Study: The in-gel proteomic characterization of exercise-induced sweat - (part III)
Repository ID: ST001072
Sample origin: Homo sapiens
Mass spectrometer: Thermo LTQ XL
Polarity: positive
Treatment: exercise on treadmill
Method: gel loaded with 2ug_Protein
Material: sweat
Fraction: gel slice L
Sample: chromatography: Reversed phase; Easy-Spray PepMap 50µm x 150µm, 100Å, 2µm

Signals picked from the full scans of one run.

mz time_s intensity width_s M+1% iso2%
361.252 448 1.7e3 22 - -
489.083 448 1.3e3 19 - -
459.325 448 1.3e3 19 - -
508.877 448 1.1e3 15 - -
1119.831 463 7.0e4 307 - -
1001.865 463 4.7e4 269 - -
680.860 463 4.6e4 40 - -
1547.730 463 4.4e4 269 - -
1335.764 463 3.4e4 71 - -
1293.803 463 3.2e4 159 - -
713.902 463 3.2e4 299 - -
852.839 463 3.2e4 63 - -
1217.796 463 3.1e4 63 - -
1116.871 463 2.6e4 119 - -
1233.824 463 2.6e4 119 - -
985.851 463 2.6e4 214 - -
1621.749 463 2.5e4 103 - -
1005.837 463 2.4e4 103 - -
1216.809 463 2.4e4 111 - -
814.839 463 2.4e4 79 - -
1298.762 463 2.1e4 198 - -
925.875 463 1.6e4 87 - -
1605.713 463 1.3e4 71 - -
1462.816 463 1.3e4 135 - -
1238.783 471 6.6e4 284 - -
1750.767 471 6.6e4 299 - -
1389.785 471 6.6e4 292 35 -
1331.801 471 6.1e4 315 - -
1659.738 471 5.6e4 292 - -
1677.749 471 5.1e4 190 41 -
1563.756 471 4.9e4 277 - -
1738.689 471 4.6e4 292 58 -
988.810 471 4.3e4 307 - -
1180.794 471 4.3e4 277 - -
1737.726 471 3.8e4 79 - -
1616.786 471 3.8e4 48 - -
1734.744 471 3.8e4 269 - -
1672.794 471 3.6e4 277 - -
1235.807 471 3.1e4 103 - -
1755.722 471 3.1e4 63 - -
1255.810 471 3.0e4 299 - -
1220.777 471 2.9e4 55 - -
887.873 471 2.6e4 277 - -
1452.737 471 2.6e4 222 - -
1366.817 471 2.5e4 71 - -
1509.735 471 2.5e4 166 - -
1211.855 471 2.4e4 206 - -
1467.773 471 2.3e4 174 - -
1061.839 471 2.2e4 206 - -
1172.802 471 2.2e4 95 - -
1560.798 471 2.1e4 48 - -
948.819 471 2.0e4 40 - -
1782.661 471 1.7e4 48 - -
1295.785 471 1.7e4 159 - -
1280.750 471 1.6e4 190 - -
736.867 471 1.5e4 292 - -
808.901 471 1.4e4 87 - -
1356.737 471 1.1e4 40 - -
1778.687 479 6.1e4 292 - -
1006.821 479 5.6e4 284 - -
1369.802 479 5.0e4 299 - -
1947.702 479 4.3e4 269 - -
1721.702 479 3.9e4 246 - -
1525.762 479 3.4e4 292 - -
716.881 479 2.8e4 71 - -
1874.676 479 2.8e4 230 - -
1626.707 479 2.7e4 238 - -
1565.741 479 2.6e4 238 - -
1487.762 479 2.4e4 214 - -
1175.836 479 2.4e4 151 - -
1587.728 479 2.3e4 103 - -
1792.744 479 2.3e4 127 - -
1780.680 479 2.2e4 135 - -
1028.805 479 2.1e4 71 - -
1123.799 479 1.9e4 166 - -
854.832 479 1.9e4 159 - -
834.827 479 1.6e4 47 - -
776.864 479 1.4e4 40 - -
1741.696 479 1.3e4 55 - -
1521.801 479 1.2e4 39 - -
1929.692 487 4.4e4 269 - -
1548.725 487 4.0e4 269 - -
1288.847 487 3.4e4 182 - -
1798.688 487 3.1e4 222 - -
1870.716 487 2.8e4 277 - -
1853.704 487 2.7e4 222 - -
1757.714 487 2.3e4 284 - -
1159.825 487 2.0e4 284 - -
1814.732 487 1.8e4 246 - -
1454.721 487 1.7e4 166 - -
1558.801 495 5.4e4 277 - -
1833.710 495 4.1e4 269 - -
1716.750 495 4.0e4 246 - -
1913.668 495 3.9e4 284 - -
1504.776 495 3.2e4 143 - -
1895.671 495 2.5e4 230 - -
1391.771 495 2.2e4 174 - -
1906.736 495 2.0e4 284 - -
1636.775 495 1.8e4 314 - -
1606.708 495 1.8e4 254 - -
